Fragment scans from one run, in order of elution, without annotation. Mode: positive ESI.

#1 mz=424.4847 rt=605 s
424.4883 100
254.9408 10
385.0639 8
205.1823 8
277.2144 8
422.4511 8
381.2819 7
139.1215 7
151.0984 7
252.1397 7
190.0867 7
283.1367 7
211.1127 6
154.1187 6
335.1990 6
186.2178 6
207.1659 6
422.2060 6
228.2776 6
395.7545 6
404.3900 6
253.1317 6
288.1187 6
140.1432 6
406.4071 6
420.4760 6
164.0380 5
169.1617 5
327.3447 5
396.3795 5
152.0994 5
354.3754 5
110.0971 5
323.1648 5
349.1412 5
214.2493 5

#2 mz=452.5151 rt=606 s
452.5162 100
450.4062 13
450.5049 12
443.8445 10
365.3014 10
246.0653 10
130.1617 9
97.0983 9
157.0962 9
181.1366 9
187.0319 9
182.0849 8
144.1359 8
200.2002 8
125.1270 8
190.1574 8
153.0590 8
221.2204 8
137.1330 8
304.2945 8
148.0689 7
283.3166 7
399.3242 7
226.2630 7
210.1025 7
228.2631 7
376.7724 7
387.2541 7
395.3857 7
123.1184 7
198.2204 7
175.1383 7
116.0676 6
450.3128 6
256.2875 6
366.3355 6

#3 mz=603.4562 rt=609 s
279.1156 100
543.4399 86
600.5997 60
601.5720 60
121.1014 59
369.3441 59
483.3440 57
306.3130 54
124.0873 53
209.1100 53
325.3227 53
544.5141 53
166.1295 52
167.1841 51
123.1120 49
269.2531 49
91.0684 48
562.4450 48
325.3478 47
475.3668 47
483.3877 46
321.2520 46
111.1213 45
277.1843 45
97.1004 44
290.7087 44
284.2346 43
323.1966 43
587.5195 43
107.0524 42
243.1590 42
269.2237 42
286.3060 42
327.2940 42
445.4003 42
283.2669 41

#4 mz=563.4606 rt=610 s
563.4634 100
310.3040 67
501.4108 50
561.4436 50
281.2917 48
503.4378 46
503.4048 40
282.2780 39
282.3122 37
561.4094 31
299.3039 29
309.3163 28
284.2920 28
327.3394 25
502.4334 16
149.0201 15
441.3718 15
503.5348 13
508.5833 13
124.0932 13
265.2625 13
184.9908 12
205.1336 12
505.4521 12
280.2239 12
110.0594 11
173.0771 11
520.5830 11
268.2916 11
463.3691 11
502.3904 11
272.0128 11
561.5060 11
126.1253 11
248.9991 11
561.2857 11

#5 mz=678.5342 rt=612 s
678.5283 100
676.5004 53
675.4837 42
675.4974 38
675.5175 36
676.5800 35
119.0877 34
482.5282 31
510.5750 30
124.0861 28
286.3079 26
557.4903 26
615.4949 26
617.5127 26
615.4553 25
264.2644 22
676.6225 22
495.5770 21
91.0558 20
96.0911 19
334.1863 19
438.4917 18
286.1835 18
675.6025 18
391.3127 17
425.4435 17
397.4217 17
106.9482 17
267.1584 16
529.3618 16
618.5259 16
181.1970 16
283.3224 16
304.2902 16
321.3254 16
296.2476 15

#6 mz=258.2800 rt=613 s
175.0630 100
186.0579 22
162.0579 16
147.0653 15
175.0904 15
188.0675 14
176.0783 12
108.0078 10
105.0352 10
105.0698 10
122.0020 9
170.0561 9
107.0884 8
146.0575 8
160.0945 8
204.0979 8
162.1015 8
136.0845 8
142.0665 8
174.0584 8
189.0755 7
214.0883 7
216.1465 7
215.1162 7
130.0703 7
156.0782 7
130.0385 6
212.0948 6
132.0797 6
183.0943 6
201.1101 6
146.0843 5
184.0261 5
200.1078 4
132.0455 4
187.0613 4

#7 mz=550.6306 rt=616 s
550.6324 100
492.5522 21
254.2845 19
270.3148 19
489.3793 19
283.3206 17
532.5475 16
270.2817 15
311.2935 14
548.5531 14
493.5676 13
185.1365 13
256.2621 12
336.0805 12
119.1106 12
300.2865 11
268.3018 11
548.5992 11
488.4503 11
109.0642 11
117.0736 11
226.0450 11
98.0756 10
175.1067 10
265.2692 10
547.5267 10
133.0986 10
242.2114 10
284.2844 10
382.3968 10
228.2263 10
282.3144 10
311.3716 10
161.1277 10
271.3283 10
394.3723 10

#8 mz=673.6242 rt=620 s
124.0854 100
139.0906 96
221.2286 76
298.0440 73
673.6156 71
671.5035 68
278.7282 66
235.2365 64
627.6161 63
401.4124 63
165.1698 62
617.5366 62
526.4846 61
137.0725 59
162.0173 59
358.3143 58
615.8499 58
155.1911 56
141.1636 55
111.1169 54
636.4913 54
355.2655 54
96.0883 53
123.1151 53
350.0805 53
349.2962 52
510.5693 52
111.0939 49
150.0979 49
457.4683 49
605.7349 49
110.0738 48
249.2529 48
671.6106 48
105.0645 47
461.4077 47

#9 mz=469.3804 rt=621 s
254.2864 100
467.5420 64
466.5225 56
466.5538 51
240.2696 50
226.2510 48
450.5003 47
230.2481 46
226.2230 42
290.2431 38
255.2994 36
200.9431 36
139.1152 33
212.0796 32
451.5148 32
258.2025 31
243.2870 30
179.0654 30
324.1786 30
123.1173 29
136.0725 29
282.3115 29
288.1912 29
256.2896 29
268.2967 29
286.2877 29
390.3380 29
467.4992 29
273.3014 28
429.3697 28
123.0776 28
126.0771 28
173.0809 28
192.1846 28
466.3595 28
140.1463 27

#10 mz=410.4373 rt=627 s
410.4400 100
284.2939 23
408.3464 22
214.2145 20
135.1145 20
138.1395 17
173.1727 15
110.0979 15
186.1899 15
408.3333 14
127.1150 13
128.1277 13
224.2306 12
142.0639 12
144.1612 12
383.4029 12
393.3488 12
258.2900 11
366.1756 11
306.1903 11
196.0733 11
228.2489 11
250.1852 11
369.3854 11
270.3000 11
408.4146 11
247.1322 10
168.1327 10
157.1351 10
242.2691 10
356.3414 10
252.2583 9
140.1419 9
270.2772 9
369.2975 9
151.1460 9

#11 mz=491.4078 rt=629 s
270.3173 100
489.4355 68
95.1017 66
242.2753 57
123.1193 54
149.1312 50
410.4298 49
158.1554 48
256.2597 48
357.1963 48
443.2949 47
472.4439 47
149.0899 46
313.1852 46
111.1197 46
452.5288 46
206.2036 43
456.2576 43
271.1658 42
223.0943 41
320.3385 41
431.3771 38
478.5729 37
151.0868 37
237.2483 37
350.2986 34
468.9249 33
475.4384 33
106.0639 33
319.3076 33
381.1669 33
489.3860 33
292.3052 32
431.4226 32

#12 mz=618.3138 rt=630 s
521.2234 100
333.0683 89
523.2198 45
522.2371 31
308.2894 29
335.0680 27
325.3198 24
559.4922 21
615.5755 21
557.4686 21
524.2365 19
336.3274 19
558.4924 19
615.4992 19
127.1102 18
240.2554 17
421.7588 17
173.1278 16
522.3189 16
223.1361 16
252.2734 16
521.3381 15
317.0547 15
522.2826 15
336.3662 15
192.1403 15
515.3734 15
307.3385 15
265.2583 14
223.2162 14
279.2283 14
283.2518 14
580.5408 14
162.0818 14
333.1133 14
523.2825 14

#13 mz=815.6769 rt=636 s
184.0714 100
616.6005 55
264.2642 40
634.6055 24
796.6658 24
634.6254 23
635.6160 22
618.6074 16
606.6024 15
359.2563 12
195.2154 12
265.2733 12
382.2798 12
115.9030 11
677.6628 11
485.1769 11
620.6254 11
654.6233 11
352.3462 11
509.5927 11
185.9980 10
363.3444 10
555.5107 10
673.6034 10
185.0758 9
252.2773 9
361.2710 9
572.3837 9
812.5075 9
387.0594 9
480.4119 9
511.5645 9
673.6198 9
675.5997 9
797.6687 9
263.2496 9

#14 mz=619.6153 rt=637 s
619.6161 100
336.3734 17
617.5986 13
617.5529 12
570.5853 9
251.2679 8
262.2917 8
135.1346 8
132.1242 7
559.5646 7
117.0893 7
616.6818 6
95.0977 6
339.3440 6
568.8487 6
579.6191 6
191.1271 6
412.0681 6
255.2572 6
282.3463 6
308.3406 6
341.3491 6
231.2424 6
599.4464 6
105.0801 6
127.1639 6
227.2364 6
284.3264 6
307.3084 6
558.5339 6
559.5311 6
133.1049 6
561.6130 6
316.3191 5
293.2480 5
307.3537 5

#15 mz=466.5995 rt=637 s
240.3044 100
111.1334 96
256.2968 77
123.1301 72
204.1484 61
244.2994 58
172.1961 56
242.2871 55
454.4174 55
235.2469 54
247.2101 50
464.4205 50
464.3895 49
212.2685 48
374.3625 47
434.3293 47
254.3205 45
271.1027 45
463.1931 45
446.4982 44
464.4690 44
287.2367 43
463.0905 43
258.3236 41
331.1763 41
402.4642 41
435.0215 41
254.2767 40
382.4444 40
280.3216 39
326.3967 39
149.1499 38
198.2441 38
408.4685 38
351.2305 37

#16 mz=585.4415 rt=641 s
585.4398 100
431.4445 25
124.0893 24
286.3046 21
282.3061 21
306.2928 20
583.5896 20
529.4225 19
529.4549 16
582.5844 15
305.3006 15
111.0485 15
109.1015 14
111.1161 14
280.2889 14
319.3477 14
110.0724 13
268.2879 13
354.3064 13
207.1255 13
374.6948 13
246.0747 13
306.2700 13
375.3839 13
135.1114 13
233.2166 13
167.1715 13
295.3047 13
307.2801 13
314.3271 13
583.4757 13
181.1879 12
431.5259 12
95.0832 12
169.1951 12
223.2474 12

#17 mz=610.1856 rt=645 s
355.0691 100
356.0702 31
239.0946 30
299.0577 29
357.0657 29
282.3154 28
538.6069 23
149.0448 21
284.2879 20
285.2967 20
300.0638 18
286.3052 18
301.0652 18
285.0096 17
268.3000 17
358.0775 16
419.0012 16
281.0517 14
607.4893 14
221.0812 13
254.2786 13
520.5828 13
374.0891 13
400.9846 13
415.0334 13
132.1042 12
212.1255 12
264.2676 12
283.3208 12
139.1056 11
223.1150 11
268.9869 11
167.0924 11
97.0676 11
358.1134 11
83.0895 11

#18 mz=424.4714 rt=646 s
424.4717 100
228.2449 15
200.2109 10
256.2724 8
312.3443 6
174.1837 6
146.9712 5
125.1427 4
296.6891 4
407.0896 4
251.1436 4
306.3361 4
418.1653 4
123.1230 4
229.2332 4
367.4026 4
172.1707 4
184.9844 4
406.3840 4
120.0892 3
151.1478 3
350.9630 3
201.2103 3
284.3103 3
416.8493 3
242.2923 3
406.2838 3
240.2704 3
97.1095 3
246.2440 3
281.3199 3
402.9012 3
420.2328 3
257.2730 3
312.3246 3
317.3333 3

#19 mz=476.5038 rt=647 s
476.5070 100
474.5270 20
165.1098 15
256.2792 15
469.3779 14
262.1776 14
126.0717 13
462.5255 13
278.2491 13
267.0083 13
248.9872 12
406.4121 12
453.4009 12
209.0147 12
235.2127 12
166.1049 11
310.3222 11
112.0490 11
252.9551 11
147.1255 10
287.1391 10
268.2733 10
331.6990 10
348.3759 10
429.3575 10
308.3085 10
392.3459 10
200.2035 9
390.0066 9
403.3003 9
429.3154 9
228.2801 8
124.0931 8
379.3052 8
473.3873 8
473.5133 8

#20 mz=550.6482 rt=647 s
311.3066 100
270.2890 65
550.6503 44
256.2720 21
133.0903 17
510.5783 17
258.2847 16
195.1312 16
254.2964 15
492.5798 15
283.2963 15
534.5722 14
547.4293 14
288.3115 14
280.3054 13
195.1506 13
443.3203 12
534.6010 12
533.5751 12
548.6144 10
310.3537 10
491.1227 10
267.2922 10
282.3244 10
321.1478 10
284.3250 9
311.1001 9
111.1209 9
140.1669 9
229.2031 9
396.8078 9
296.3520 9
328.3442 9
482.5238 9
493.5930 9
126.0829 9

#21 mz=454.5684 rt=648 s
226.2874 100
230.2797 74
282.3522 71
258.3185 62
240.3038 43
198.2508 38
231.2863 30
180.2276 27
125.0692 26
102.8659 26
452.8675 23
255.3231 23
97.1127 22
399.0823 22
254.2164 22
428.1752 22
451.9303 22
124.1439 21
324.3694 21
151.1686 21
254.0547 20
259.3144 20
263.0847 20
276.3253 19
438.4332 19

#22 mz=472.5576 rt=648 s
472.5582 100
470.4547 21
207.1813 19
132.1186 18
310.3584 16
414.4412 15
111.1074 14
111.1368 14
109.1133 14
135.1370 14
418.4370 14
146.0723 13
261.1505 13
265.3078 13
274.3396 12
245.2944 12
189.1120 11
287.2165 10
295.2565 10
118.1082 10
231.2845 10
285.3329 10
127.1341 10
328.3860 10
435.9185 10
373.3791 9
429.3978 9
141.1413 8
414.3117 8
331.3105 8
389.6709 8
455.4998 8

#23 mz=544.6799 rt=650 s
283.3354 100
541.7401 25
166.1425 19
544.6763 17
285.3417 12
542.6819 11
284.3329 10
99.1169 10
284.3445 9
331.3381 9
125.1178 8
122.1098 8
265.1997 8
160.0671 8
123.1423 7
113.0956 7
256.3109 7
542.7436 7
526.6926 6
238.1803 6
405.4603 6
542.8425 6
123.1180 6
133.1205 6
427.5253 6
113.0724 6
425.4971 6
541.6713 6
99.0674 6
482.6563 5
483.6550 5

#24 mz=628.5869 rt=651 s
560.5873 100
561.5918 29
571.5640 23
111.1345 22
562.6039 16
267.0472 13
313.3442 13
429.5231 13
452.0292 13
69.0906 12
450.1251 12
119.1002 12
179.2103 12
299.0993 12
455.5567 12
282.3153 11
313.0867 11
317.2157 11
221.2596 11
572.5856 11
314.3184 11
121.1202 10
177.1882 10
420.4947 10
455.4592 10
550.6147 10
359.4388 10
367.4160 10
509.4866 10
166.1219 9
307.2924 9
264.3124 9
558.6390 9
575.5911 9
265.2570 9
310.3631 9

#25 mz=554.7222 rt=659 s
554.7242 100
283.3481 15
537.7332 6
106.1160 5
551.8099 4
552.7719 4
516.6680 4
551.7786 4
133.1203 3
221.2162 3
116.1063 3
493.5316 3
552.7148 3
50.0541 3
51.9121 3
273.2506 3
334.6961 3
108.1191 3
311.2584 3
52.9644 3
510.7224 3
535.8195 3
550.0592 3
492.6751 3
285.2128 3
552.6781 3
295.2581 3
493.6899 3

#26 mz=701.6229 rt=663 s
184.1293 100
701.6204 44
686.6469 25
685.6421 22
485.6559 21
249.3053 17
97.8764 16
610.7238 16
253.1380 15
333.2982 14
166.1496 14
333.0056 13
496.4266 13
561.6999 13
185.1427 13
635.6569 12
639.7200 12
699.8423 12
104.1050 12
181.0618 12
236.1307 12
283.1672 12
355.1962 12
444.4226 11
489.6769 11
162.0972 11
699.2551 11
380.7086 11
579.7616 11
641.7112 11
643.6942 11
177.1640 11
503.6908 11
517.5858 11
297.1797 11
635.7266 11

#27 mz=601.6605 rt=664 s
311.3870 100
560.6589 47
599.6948 40
599.8109 32
96.1183 31
173.1518 31
483.6733 29
494.8249 28
149.1768 27
543.6098 27
574.8517 27
207.1871 26
123.1503 25
301.2586 25
314.3869 25
561.6699 24
112.1515 23
545.6008 23
118.1240 23
546.6171 23
598.7993 23
381.3300 22
488.7145 22
119.1256 21
287.2838 21
465.2654 21
538.5779 21
112.1136 21
137.1805 21
254.3217 21
323.3935 21
125.0949 20
165.1779 20
166.1401 20
214.1031 20
599.2353 20

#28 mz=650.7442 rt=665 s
264.3103 100
282.3249 47
265.3115 33
648.7184 18
647.7304 12
647.6108 12
155.8907 10
283.3300 10
123.0592 8
255.2663 8
647.5757 8
647.7753 8
284.3343 8
602.7077 8
648.6643 8
518.6541 8
281.3520 7
96.1021 7
292.3361 7
369.4396 7
141.0379 7
282.7809 7
125.1052 6
93.0899 6
252.3045 6
564.6880 6
588.6241 6
280.3093 6
634.7008 6
266.2194 6
347.3201 6
325.2391 6
375.4075 6
435.9117 6
648.6176 6
228.9482 6

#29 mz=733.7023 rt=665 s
733.6957 100
731.6604 62
184.1001 45
671.6721 44
731.7661 31
144.1403 23
674.6395 23
185.1100 22
459.4386 22
245.8187 20
673.7310 20
433.0981 19
687.6670 19
730.7476 19
299.3477 19
389.4212 19
147.1318 19
583.9146 19
731.8221 19
173.1810 18
307.2713 18
355.3798 17
592.6707 17
662.6778 17
305.1910 17
403.1487 17
640.6041 17
124.1089 16
174.1266 16
312.3800 16
406.4002 15
297.2078 15
671.6012 15
288.2460 15

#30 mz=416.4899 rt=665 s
416.4891 100
304.1952 11
371.3146 11
149.0405 10
94.0803 9
201.1690 9
205.2294 9
269.1498 9
145.0176 8
369.3198 8
171.0762 8
283.3102 8
414.4629 8
316.2038 8
291.0032 7
414.4062 7
205.1184 7
321.1471 7
147.0788 6
372.3133 6
331.3333 5

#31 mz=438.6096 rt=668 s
395.4308 100
402.3553 90
200.2495 87
142.1151 85
228.2806 84
102.1128 82
325.2721 82
189.2364 78
255.3065 73
391.3026 67
289.2552 64
124.1179 63
396.3643 63
182.2357 61
242.3041 61
401.4028 60
436.3747 58
96.9448 54
112.1429 54
405.4917 54
409.3399 54

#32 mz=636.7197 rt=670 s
264.3080 100
265.3089 31
634.6120 28
252.3004 27
634.8107 25
573.5724 25
634.6912 22
282.3180 19
574.5771 16
582.7165 15
112.0223 14
618.7112 13
515.5352 13
256.2986 13
324.3729 12
301.2009 12
251.2970 11
255.2670 11
327.2601 11
539.6748 11
296.3321 11
145.1432 10
306.3414 10
633.6966 10
107.1001 10
323.2425 10
247.1586 10
323.1854 9
133.0783 9
187.1805 9
109.1190 9
173.1036 9
211.2402 9
238.2844 9
521.6671 9
239.2966 9

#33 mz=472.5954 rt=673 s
470.4860 100
469.6594 40
71.9451 25
161.1787 23
470.6875 23
152.1693 21
189.0527 20
470.5754 20
308.8676 20
434.5253 19
145.1312 18
276.3036 18
260.2204 17
426.4081 17
340.4076 17
470.3339 17
179.1462 16
394.4481 16
429.4348 16
150.0823 16
375.3734 15
106.9685 15
193.0562 15
219.1104 15
222.1608 14
434.4797 14
105.0955 13
145.0569 13
408.2757 13

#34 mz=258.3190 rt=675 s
175.0913 100
147.0919 24
186.0845 24
176.0941 21
97.0337 14
174.1630 13
188.1007 13
200.1361 12
162.0890 12
189.0979 12
199.1294 12
105.0876 12
153.1182 12
126.0674 11
161.1110 11
106.0803 11
138.1231 11
173.1336 11
105.0367 10
161.0404 10
130.0852 10
146.0809 10
188.1403 9
231.1942 9
136.1073 9
146.1062 9
185.1259 9
118.0824 8
172.0941 8
218.1740 8
174.1027 7
219.1793 6
176.1175 5
227.1686 5
239.1321 4
256.1698 4

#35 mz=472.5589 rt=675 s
472.5607 100
470.4432 44
280.3454 18
168.0422 17
127.1343 12
436.1143 12
252.2712 11
207.1616 11
305.2113 11
192.2168 11
293.3609 11
373.2491 11
184.0024 10
312.3443 10
249.1300 10
456.5109 10
228.2235 10
313.1036 10
122.1103 9
245.2980 9
133.1182 9
419.0845 9
118.9914 9
161.1539 9
231.1730 8
292.3471 8
149.1495 8
177.1137 8
221.2413 8
419.0479 8
470.5368 8
359.2194 8
343.2599 7
323.1303 7
329.3780 7

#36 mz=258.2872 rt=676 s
175.0688 100
147.0723 33
188.0793 32
176.0710 24
186.0609 18
124.0936 17
103.0431 16
95.0874 16
146.0640 15
238.1450 14
161.0511 13
176.1042 13
135.0631 13
214.1203 13
156.0851 12
148.0990 11
174.0553 11
188.1229 11
189.0838 11
218.1504 11
121.0719 11
233.1682 11
162.0593 10
162.0997 10
133.0516 10
158.0607 10
199.1252 10
217.1211 9
200.1163 8
147.0486 7
201.1158 7
204.1122 7
148.0773 7

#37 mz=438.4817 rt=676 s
438.4867 100
200.2045 17
254.2985 9
280.3200 9
198.2255 8
244.2499 8
231.2296 8
186.1924 8
201.2060 7
109.0213 7
270.2998 7
97.1100 7
242.2559 6
312.3485 6
129.1326 6
172.1827 6
405.8895 6
214.2559 6
408.4777 6
435.4431 6
113.1357 6
397.4359 6
166.1384 6
174.1419 6
423.5175 5
288.3286 5
363.7942 5
228.2358 5
377.3125 5
417.4035 5
268.2955 5
340.3647 5
226.2631 4
243.1497 4
260.1051 4
410.4194 4

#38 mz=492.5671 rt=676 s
492.5639 100
270.3262 35
242.2904 30
490.5565 25
254.2955 21
240.2725 19
144.1464 17
267.3001 16
274.7909 16
121.1047 16
243.3036 15
243.2520 15
270.2886 15
400.7636 15
124.0936 14
163.1517 14
280.3047 14
325.3639 14
345.3870 14
365.1679 14
203.1279 14
261.1834 14
171.1436 14
454.5137 13
148.1256 13
235.1788 13
161.1546 13
282.3271 12
283.2979 12
478.5312 12
256.3073 12
450.0315 12
464.5320 12
193.1232 12
230.9848 11
151.0796 11

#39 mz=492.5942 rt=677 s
492.5939 100
490.5815 61
111.1030 27
254.3080 26
242.3051 23
139.0531 19
119.0992 17
166.1203 17
256.2859 17
289.1433 17
389.3184 17
477.5792 17
150.1130 16
449.3633 16
184.0802 16
226.2650 16
240.2912 16
292.2580 16
340.3908 16
270.3017 15
451.5403 15
449.1568 14
224.7484 14
355.2339 14
219.1484 14
339.3060 14
394.4380 14
253.2736 14
271.3191 14
473.4958 14
215.1470 13
286.3514 13
148.0693 13
437.4630 13
343.2169 13
357.4329 13

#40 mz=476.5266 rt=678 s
476.5315 100
473.5267 14
124.0989 12
147.9726 10
152.0996 10
258.1306 9
429.3518 9
391.3607 9
474.5561 9
282.3456 8
181.1388 8
196.8490 8
275.2098 8
125.0663 8
431.3477 7
179.0846 7
193.2317 7
389.3890 7
224.2242 7
125.0996 7
193.2096 7
265.2986 7
448.5275 7
275.9523 7
474.4662 7
197.0191 6
419.3196 6
438.4965 6
347.1651 6
240.0345 6
474.3721 6
240.2871 6
346.3063 6
435.2664 6
474.5200 6
296.3605 5

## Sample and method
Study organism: Pseudomonas aeruginosa group
Instrument: maXis
Sample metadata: material: sputum culture in artificial CF medium; setting: pH 7
Project: WinCF pH Experiments
